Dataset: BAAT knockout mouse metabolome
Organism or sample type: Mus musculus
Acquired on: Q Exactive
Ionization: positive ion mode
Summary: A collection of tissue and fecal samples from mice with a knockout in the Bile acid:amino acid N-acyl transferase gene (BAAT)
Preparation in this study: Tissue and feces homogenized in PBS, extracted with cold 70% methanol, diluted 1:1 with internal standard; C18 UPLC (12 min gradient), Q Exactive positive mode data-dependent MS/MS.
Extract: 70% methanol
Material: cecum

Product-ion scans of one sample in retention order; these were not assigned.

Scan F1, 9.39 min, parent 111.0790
m/z = 58.0527; 70.0525; 70.0652; 111.0791
I(rel) = 0.59; 0.45; 0.62; 1.00

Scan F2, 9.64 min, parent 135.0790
m/z = 93.0446; 94.0524; 135.0790
I(rel) = 1.00; 0.77; 0.68
